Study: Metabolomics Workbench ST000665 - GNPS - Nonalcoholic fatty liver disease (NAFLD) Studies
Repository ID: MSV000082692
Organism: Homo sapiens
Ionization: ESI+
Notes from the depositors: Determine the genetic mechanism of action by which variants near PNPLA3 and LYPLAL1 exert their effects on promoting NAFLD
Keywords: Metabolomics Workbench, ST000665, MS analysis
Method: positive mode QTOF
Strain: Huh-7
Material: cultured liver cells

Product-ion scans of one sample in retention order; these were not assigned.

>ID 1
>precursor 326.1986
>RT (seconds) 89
m/z|norm. int.
100.1124|7
248.1162|3
267.1627|100
285.1670|4
285.1750|9
291.1997|6
307.9904|5
309.1966|4
309.2318|13
309.2710|4
326.1982|37

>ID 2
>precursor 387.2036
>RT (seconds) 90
m/z|norm. int.
267.1623|100
285.1729|26
327.1868|24
345.1961|6

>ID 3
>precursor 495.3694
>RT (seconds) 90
m/z|norm. int.
105.1094|4
184.0736|38
185.0755|7
195.0383|4
217.0207|15
267.1638|100
285.1761|25
303.1844|3
317.1878|3
435.1421|4
442.3485|4
477.3147|6
495.3693|72

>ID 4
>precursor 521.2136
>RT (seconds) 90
m/z|norm. int.
86.0964|4
104.1076|10
184.0732|100
185.0756|30
195.0382|22
232.9807|28
250.9909|8
293.0092|15
461.1900|90
461.2660|5
479.2033|6
502.3179|6
503.3241|13
503.3432|13

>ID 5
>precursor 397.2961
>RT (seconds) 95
m/z|norm. int.
121.0660|23
135.0847|13
149.0231|71
150.0267|46
165.0902|29
256.9622|20
262.1487|13
271.1548|100
277.2020|33
294.1789|12
337.2667|19
379.2922|21
379.3175|19
380.2180|50

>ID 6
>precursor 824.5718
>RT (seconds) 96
m/z|norm. int.
184.0751|3
305.2466|2
496.3395|20
509.1827|2
510.1959|2
544.3394|3
545.3542|2
546.3409|2
569.3821|5
570.3924|13
764.4038|5
788.5079|2
807.5460|8
824.5686|100

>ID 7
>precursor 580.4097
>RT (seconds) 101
m/z|norm. int.
184.0734|57
504.3444|5
522.3557|100
580.4083|13

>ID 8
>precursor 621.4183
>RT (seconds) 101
m/z|norm. int.
184.0728|17
367.1945|100
522.3547|44
621.4116|10

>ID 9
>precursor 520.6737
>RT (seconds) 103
m/z|norm. int.
104.1076|11
105.1109|4
146.9819|6
184.0730|15
315.2807|6
457.1963|5
459.2446|3
460.2515|27
461.2534|100

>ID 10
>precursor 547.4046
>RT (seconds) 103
m/z|norm. int.
125.0001|5
184.0733|100
185.0763|25
232.9829|5
293.1790|53
311.1912|8
487.2056|31
488.2717|6
529.3494|9

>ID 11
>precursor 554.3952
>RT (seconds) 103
m/z|norm. int.
104.1071|3
184.0731|14
478.3268|6
496.3406|100
554.3936|11

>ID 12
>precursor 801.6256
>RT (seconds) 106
m/z|norm. int.
293.1790|58
311.1903|10
487.2104|24
545.3494|3
546.3454|5
547.2895|4
547.3500|6
547.4048|100
741.4363|9
801.6286|21

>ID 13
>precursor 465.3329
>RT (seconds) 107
m/z|norm. int.
59.0634|42
171.1377|6
195.0332|5
229.0771|5
271.2794|26
293.1741|6
343.1891|3
345.1972|21
394.3121|21
430.3036|2
430.3159|7
430.3657|2
448.3453|8
465.3331|100

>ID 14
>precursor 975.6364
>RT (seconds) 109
m/z|norm. int.
184.0733|7
496.3393|35
522.3555|100
975.6381|52

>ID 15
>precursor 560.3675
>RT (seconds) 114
m/z|norm. int.
86.0992|2
104.1073|9
162.9544|2
184.0731|52
288.2930|5
339.2896|3
366.2582|2
393.3036|3
459.2469|3
501.2369|48
502.2881|8
542.3578|4
543.3921|3
560.3683|100

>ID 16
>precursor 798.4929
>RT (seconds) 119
m/z|norm. int.
457.2041|74
475.2154|21
518.2547|100
518.3181|7
737.4406|13
798.4936|82

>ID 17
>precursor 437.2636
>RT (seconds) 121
m/z|norm. int.
59.0621|16
256.9654|3
319.1942|100
337.2028|7
377.1541|7
377.2463|14
378.2267|4
379.2123|7
402.3586|3
437.2644|19

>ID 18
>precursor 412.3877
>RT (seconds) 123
m/z|norm. int.
59.0624|73
100.1120|37
217.0180|69
218.0210|63
292.2178|11
293.0052|7
293.1909|3
311.1888|5
316.3187|4
352.2085|5
352.3284|10
354.3335|21
395.2430|8
412.3889|100

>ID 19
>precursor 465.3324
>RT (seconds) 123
m/z|norm. int.
59.0620|44
195.0314|2
281.0542|2
304.2354|5
345.2174|3
405.1323|3
405.1724|6
465.3318|100

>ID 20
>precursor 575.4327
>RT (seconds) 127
m/z|norm. int.
184.0739|3
307.1953|100
325.2097|12
515.2164|4
575.4262|100

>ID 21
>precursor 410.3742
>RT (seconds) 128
m/z|norm. int.
57.0722|4
59.0623|59
71.0871|4
100.1134|4
149.0224|65
167.0368|8
261.1483|5
279.1600|5
309.1910|5
351.2472|6
375.2585|4
393.2269|17
393.3276|4
410.3768|100

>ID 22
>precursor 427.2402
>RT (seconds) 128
m/z|norm. int.
293.1801|17
307.1951|100
308.1964|3
325.2065|14
367.2168|25
427.2435|29

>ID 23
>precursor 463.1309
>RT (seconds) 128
m/z|norm. int.
59.0628|30
149.0475|16
195.0367|17
207.0357|33
223.0689|59
266.9955|18
281.0504|100
293.1916|23
297.0852|28
299.0621|15
341.0123|23
371.1011|29
430.0892|33
446.1234|27

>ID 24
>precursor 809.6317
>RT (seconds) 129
m/z|norm. int.
184.0739|5
481.3098|3
481.3509|5
481.3716|5
497.2863|3
510.3559|100
540.2451|4
553.2524|6
791.4890|3

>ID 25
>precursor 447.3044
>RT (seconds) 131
m/z|norm. int.
59.0633|11
95.0868|5
116.9690|11
133.1003|6
195.0356|100
253.0888|55
257.2216|12
303.2315|74
321.2412|12
346.2119|5
371.0564|18
387.2412|9
389.0674|16
429.3411|7

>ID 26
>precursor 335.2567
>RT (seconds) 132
m/z|norm. int.
99.0644|100
261.2365|25
300.2592|87
317.2699|84
318.2702|84

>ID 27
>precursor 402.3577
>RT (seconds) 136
m/z|norm. int.
59.0617|4
283.2614|97
290.0692|3
301.2108|17
402.3578|100

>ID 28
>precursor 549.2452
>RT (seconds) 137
m/z|norm. int.
119.0866|9
184.0729|4
232.9814|26
250.9938|7
293.0054|8
453.1868|3
489.2222|100
507.2244|5
507.2505|4
532.2786|30

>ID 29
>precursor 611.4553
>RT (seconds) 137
m/z|norm. int.
295.1954|100
313.2050|25
355.2146|7
551.4338|90
569.4432|6
611.4517|15

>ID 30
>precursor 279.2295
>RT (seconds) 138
m/z|norm. int.
98.9761|100
149.0231|88
158.9960|63
159.0333|44
171.0357|5
173.0517|10
177.0090|8
177.0433|9
201.0462|80
205.0857|6
219.0522|23
219.0904|8
237.0669|3
279.2272|11

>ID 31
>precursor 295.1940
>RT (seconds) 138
m/z|norm. int.
56.9664|1
71.9559|1
116.9673|6
117.9704|1
134.9805|1
195.0360|9
196.0394|4
225.1144|1
237.0838|7
252.9484|1
263.2406|1
276.9860|1
277.0040|1
295.1951|100

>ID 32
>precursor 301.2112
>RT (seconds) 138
m/z|norm. int.
132.9335|1
180.9757|1
253.2728|4
265.2744|2
266.1810|1
283.2831|30
301.2119|100

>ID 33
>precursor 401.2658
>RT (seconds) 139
m/z|norm. int.
240.2311|8
281.2236|5
289.0682|25
300.1960|8
301.1435|5
341.2334|10
342.1757|5
360.1859|100

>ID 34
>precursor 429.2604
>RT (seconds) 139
m/z|norm. int.
116.9648|2
169.1153|2
195.0352|6
268.2701|3
268.9547|1
301.1607|1
311.0025|1
317.1358|4
333.2065|1
369.2066|5
369.2458|2
371.0565|12
371.3013|1
429.2628|100

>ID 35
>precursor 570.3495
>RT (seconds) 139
m/z|norm. int.
104.1101|4
133.0877|4
146.9831|4
177.1141|3
195.0332|5
358.2725|3
365.2976|3
371.2275|15
376.2853|11
459.0307|4
509.2278|5
511.2816|28
512.2617|5
570.3547|100

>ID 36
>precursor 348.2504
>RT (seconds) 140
m/z|norm. int.
113.0594|13
277.2270|2
288.2174|1
288.2438|3
313.2276|3
313.2770|14
313.3062|2
330.2443|2
331.2736|2
348.2524|100

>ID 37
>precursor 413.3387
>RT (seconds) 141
m/z|norm. int.
232.9849|18
241.1574|4
247.1668|10
293.0058|16
295.1934|12
295.2112|4
301.2121|7
317.3260|32
353.1961|5
353.2302|8
377.3221|8
395.2929|7
396.2069|5
413.3415|100

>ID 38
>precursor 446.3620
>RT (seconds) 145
m/z|norm. int.
325.2025|4
326.2057|12
345.2109|100
363.2208|6
365.3197|3
383.3322|16
405.2294|8
411.3261|24
429.3287|3
446.3619|17

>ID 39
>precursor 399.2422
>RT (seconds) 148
m/z|norm. int.
59.0640|12
199.0740|18
217.0229|17
287.2009|90
291.2701|18
296.2945|69
299.1634|9
310.3122|53
321.2052|100
321.2268|21
339.1997|44
363.2945|9
381.3131|50
382.3224|26

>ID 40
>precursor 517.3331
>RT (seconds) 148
m/z|norm. int.
116.9667|18
134.9787|5
177.0263|9
195.0358|100
235.0780|75
336.1883|5
459.2830|48
474.2837|3
476.2126|7
517.3376|60

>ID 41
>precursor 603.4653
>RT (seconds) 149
m/z|norm. int.
321.2112|100
339.2216|19
603.4667|48

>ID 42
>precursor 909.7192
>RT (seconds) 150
m/z|norm. int.
345.2090|79
524.3749|14
625.4527|7
626.4537|10
627.3323|15
627.4622|100
628.1693|8
707.3826|14
737.8922|8
768.4154|42
849.5369|14
849.5693|30
849.5895|13
850.4738|16

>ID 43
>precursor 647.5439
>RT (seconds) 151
m/z|norm. int.
305.2323|64
323.2480|20
365.2570|9
365.2776|13
464.3472|4
506.4072|9
524.3668|8
527.2860|3
534.2164|4
587.2327|8
587.3546|5
587.4871|100
605.4899|25
629.3573|3

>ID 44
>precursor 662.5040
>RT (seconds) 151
m/z|norm. int.
184.0738|14
321.2099|100
322.2132|17
339.2227|15
340.2277|4
341.3051|4
380.2475|69
490.2529|5
521.2766|7
521.3869|8
541.2236|5
603.3384|4
603.4655|14
604.4697|24

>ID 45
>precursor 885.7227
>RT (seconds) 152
m/z|norm. int.
321.2106|50
339.2205|9
603.4664|100
885.7239|21

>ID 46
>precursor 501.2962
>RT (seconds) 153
m/z|norm. int.
136.9318|4
192.9575|6
290.9334|9
321.2109|100
339.2223|15
341.3069|10
346.9591|7
381.2328|37
441.2494|5
441.2648|4
459.2214|26
470.7701|6
477.2292|18
501.2986|79

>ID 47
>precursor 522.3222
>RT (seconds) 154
m/z|norm. int.
104.1068|12
136.9298|8
184.0737|100
322.2132|9
328.3226|47
420.1875|8
433.3114|7
459.2167|58
462.2351|7
477.2307|25
491.7930|17
500.8033|20
504.3421|9
506.3620|17

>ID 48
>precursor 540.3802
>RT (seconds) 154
m/z|norm. int.
59.0619|14
89.0595|3
133.0860|4
184.0739|6
321.2100|3
327.1985|12
341.3055|21
420.1527|3
464.3151|7
480.2058|6
482.3258|44
523.4192|9
531.3025|4
540.3723|100

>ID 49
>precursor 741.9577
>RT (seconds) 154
m/z|norm. int.
341.3074|40
459.2274|9
464.3096|10
482.3249|100
539.1917|5
547.3535|4
548.3734|7
557.1946|6
582.2135|4
600.2535|3
613.2314|12
631.2371|3
741.9517|40

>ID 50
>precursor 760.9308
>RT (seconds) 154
m/z|norm. int.
184.0756|19
316.3266|4
341.3027|5
391.3303|3
489.7365|4
581.7863|4
678.3484|5
687.3583|5
699.8765|4
701.4218|11
701.4503|5
708.8864|9
730.4141|12
760.9330|100

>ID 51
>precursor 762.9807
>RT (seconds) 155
m/z|norm. int.
184.0726|11
524.3681|100
582.2397|4
600.2560|4
613.2256|12
631.2335|5
762.9777|26

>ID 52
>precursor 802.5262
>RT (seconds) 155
m/z|norm. int.
459.2188|32
477.2284|11
520.2734|80
538.2870|5
741.4742|43
802.5266|100

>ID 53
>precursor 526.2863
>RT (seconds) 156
m/z|norm. int.
104.1081|4
167.9798|4
184.0735|16
185.0769|8
186.0774|4
327.2026|6
465.2362|56
508.3689|10
526.2899|100

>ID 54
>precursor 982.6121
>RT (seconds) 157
m/z|norm. int.
341.3070|8
464.3260|5
482.3284|15
637.3085|11
651.4871|49
652.3392|6
652.4919|100
700.4301|4
788.5375|3
879.4674|5
922.4839|8
923.6653|6
940.5565|7
982.6219|45

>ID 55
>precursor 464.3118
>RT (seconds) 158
m/z|norm. int.
133.0792|2
149.0320|5
195.0318|4
196.0409|4
310.3061|8
327.1792|7
343.0153|7
403.2106|13
404.2179|54
404.2542|6
421.2653|6
423.1546|8
431.0795|14
464.3151|100

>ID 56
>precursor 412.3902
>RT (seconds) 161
m/z|norm. int.
59.0620|64
100.1129|20
149.0218|9
217.0180|50
218.0205|39
293.0024|14
316.3208|25
316.3371|7
353.2466|7
353.2638|6
353.2714|7
394.2775|6
395.3853|6
412.3869|100

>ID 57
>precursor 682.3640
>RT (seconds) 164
m/z|norm. int.
393.0816|1
525.1794|3
581.2428|12
637.3063|22
682.3635|100

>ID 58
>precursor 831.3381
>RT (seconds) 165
m/z|norm. int.
116.9682|7
195.0362|100
813.5242|5
831.3328|90

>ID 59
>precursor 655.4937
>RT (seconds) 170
m/z|norm. int.
347.2263|78
365.2381|7
526.1853|7
581.2446|5
582.2469|37
638.3086|100
655.4963|41

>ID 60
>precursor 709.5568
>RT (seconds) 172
m/z|norm. int.
353.2504|100
379.2813|51

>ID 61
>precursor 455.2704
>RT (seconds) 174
m/z|norm. int.
321.2107|100
335.2282|68
339.2227|13
353.2357|14
395.2503|33
455.2729|43

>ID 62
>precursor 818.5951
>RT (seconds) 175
m/z|norm. int.
184.0740|43
462.2431|3
640.3796|4
641.4990|9
641.5291|4
659.5030|7
677.4587|4
714.4856|6
764.5370|3
782.5619|57
800.4703|4
800.4976|11
800.5778|100
815.9531|5

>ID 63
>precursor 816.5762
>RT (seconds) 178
m/z|norm. int.
184.0737|26
339.2924|3
639.4998|6
657.5101|19
675.5145|5
762.5058|4
780.5394|36
798.5511|100

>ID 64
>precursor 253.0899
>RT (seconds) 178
m/z|norm. int.
59.0627|35
88.9371|3
116.9678|72
134.9769|5
152.9881|3
195.0360|100
253.0907|9

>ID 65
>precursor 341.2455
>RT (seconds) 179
m/z|norm. int.
81.0725|1
91.0533|4
98.9782|3
146.0648|1
152.0557|1
160.9966|6
161.8554|1
171.0518|1
247.0561|5
259.0648|4
296.3016|1
311.3403|8
324.3180|12
341.2436|100

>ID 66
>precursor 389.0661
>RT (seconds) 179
m/z|norm. int.
116.9681|31
134.9787|4
195.0359|100
371.0545|20
389.0647|7

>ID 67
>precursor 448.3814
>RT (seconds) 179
m/z|norm. int.
145.1021|6
147.1195|5
184.0764|9
196.0401|10
253.0878|6
259.1727|5
347.2248|10
367.3328|21
381.3175|11
385.3198|7
385.3464|95
413.3371|100
431.3595|9
448.3751|70

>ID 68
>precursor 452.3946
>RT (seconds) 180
m/z|norm. int.
59.0622|12
89.0606|20
100.1152|8
133.0865|24
149.0213|19
151.0974|8
177.1140|8
195.0360|26
239.1492|100
335.2196|12
343.3172|29
399.3244|8
417.3447|8
435.3669|58

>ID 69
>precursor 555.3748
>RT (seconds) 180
m/z|norm. int.
122.0711|24
207.0301|13
223.0640|28
224.0663|13
266.9997|13
268.0017|16
281.0499|17
282.0507|20
355.0696|35
356.0712|91
371.0994|38
372.1022|100
434.3074|25
555.3732|71

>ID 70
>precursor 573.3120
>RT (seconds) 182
m/z|norm. int.
195.0369|13
217.0178|100
379.2826|18
573.3113|30

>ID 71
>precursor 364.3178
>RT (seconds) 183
m/z|norm. int.
81.0802|2
305.2447|9
329.2953|11
346.1809|2
347.2387|7
347.3058|11
364.3143|100

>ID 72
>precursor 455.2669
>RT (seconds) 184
m/z|norm. int.
232.9749|4
321.2108|94
335.2258|98
339.2194|14
353.2351|9
395.2503|42
397.3239|8
455.2672|100

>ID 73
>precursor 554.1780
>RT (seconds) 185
m/z|norm. int.
207.0330|10
223.0640|28
266.9995|22
281.0510|25
285.0098|4
297.0849|7
341.0191|3
355.0713|74
371.1006|100
519.1384|4
537.1539|8
554.1761|21

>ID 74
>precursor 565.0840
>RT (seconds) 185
m/z|norm. int.
195.0364|27
310.9966|5
329.0070|12
371.0538|100
565.0758|7

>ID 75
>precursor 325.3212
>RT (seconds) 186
m/z|norm. int.
112.0784|3
116.9641|4
142.1593|17
184.1716|3
195.0341|24
208.1739|5
282.2779|14
296.2927|100
308.2679|7
308.2868|6
308.3026|8
325.3243|89

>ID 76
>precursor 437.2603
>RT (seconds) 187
m/z|norm. int.
59.0618|42
59.0763|6
184.0717|5
195.0381|17
256.9654|32
316.9796|6
316.9990|8
336.1865|8
336.2232|6
377.2384|26
384.3378|19
402.3484|11
420.3522|8
437.2643|100

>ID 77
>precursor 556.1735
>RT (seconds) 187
m/z|norm. int.
223.0633|28
224.0623|15
225.0619|35
268.9992|20
283.0491|16
355.0654|29
356.0707|37
357.0696|85
371.1000|42
372.1049|33
373.1019|100
435.3154|12
539.1412|16
556.1738|44

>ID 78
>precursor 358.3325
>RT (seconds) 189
m/z|norm. int.
60.0462|7
102.0919|4
229.0427|1
252.2679|3
256.9619|3
264.2677|2
270.2823|4
282.2804|21
296.3328|5
300.2902|31
322.3102|2
340.3219|3
341.0950|23
358.3308|100

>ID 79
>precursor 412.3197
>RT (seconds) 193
m/z|norm. int.
59.0644|3
100.1120|14
107.0713|5
149.0247|6
150.0256|4
217.0174|100
218.0217|75
275.2585|36
293.0026|8
351.3122|12
352.3103|33
394.3006|17
395.2997|8
395.3916|3

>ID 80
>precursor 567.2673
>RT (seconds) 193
m/z|norm. int.
146.8725|5
149.0729|5
232.9861|11
250.9914|5
360.2929|9
373.2203|5
373.2390|25
437.3188|26
507.2714|5
507.2968|5
507.3096|6
509.2925|9
549.3744|24
567.2704|100

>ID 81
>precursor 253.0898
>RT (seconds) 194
m/z|norm. int.
59.0625|41
116.9681|67
134.9789|6
195.0363|100
253.0890|9

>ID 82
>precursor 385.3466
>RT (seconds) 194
m/z|norm. int.
59.0618|20
119.0891|8
173.1290|9
191.1539|9
217.0206|18
255.2169|10
283.2409|8
323.2211|11
324.2318|19
324.3257|53
325.2324|100
343.2444|42
367.3343|89
368.3493|9

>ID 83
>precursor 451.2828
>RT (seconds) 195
m/z|norm. int.
59.0622|100
98.9833|17
116.9709|13
195.0304|30
257.0137|19
331.2281|67
389.2663|15
391.2606|69

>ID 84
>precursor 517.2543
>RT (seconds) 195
m/z|norm. int.
148.8870|3
149.0700|2
232.9833|28
250.9934|6
261.1322|2
310.2813|2
324.2331|2
338.2027|2
387.3025|15
387.3459|2
397.2395|3
457.3163|2
499.3510|13
517.2544|100

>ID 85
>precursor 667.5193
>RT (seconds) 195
m/z|norm. int.
309.2084|20
323.2255|62
327.2242|3
341.2378|14
383.2488|7
607.4957|39
625.5090|3
667.5170|100

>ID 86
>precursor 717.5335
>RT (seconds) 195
m/z|norm. int.
184.0702|8
239.0015|5
367.2777|8
367.2929|4
373.2424|100
398.2251|6
433.0301|11
433.2596|9
512.3929|3
558.4345|3
657.5176|32
700.5003|5
715.2612|4
717.5385|93

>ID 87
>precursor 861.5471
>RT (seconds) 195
m/z|norm. int.
184.0720|3
232.9819|3
325.0279|3
503.2375|17
517.2544|37
535.2687|4
577.2744|36
765.4930|2
801.5084|2
801.5289|8
802.4758|2
843.5302|2
843.5828|8
861.5483|100

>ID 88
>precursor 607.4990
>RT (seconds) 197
m/z|norm. int.
195.0371|3
262.9843|6
322.2136|3
323.2275|100
341.2408|24
413.2699|4
547.3491|4
607.4939|71

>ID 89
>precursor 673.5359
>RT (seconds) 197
m/z|norm. int.
329.2427|100
367.2810|16
389.2681|8
532.4109|3
613.4934|4
673.5355|54

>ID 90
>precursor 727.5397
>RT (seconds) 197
m/z|norm. int.
309.2119|16
323.2282|15
327.2236|3
341.2357|4
383.2497|8
443.2680|22
607.4974|21
667.5183|100
727.5461|6

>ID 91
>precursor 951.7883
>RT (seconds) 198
m/z|norm. int.
309.2127|5
323.2274|6
607.4997|12
667.5208|100
891.7684|9
951.7882|29
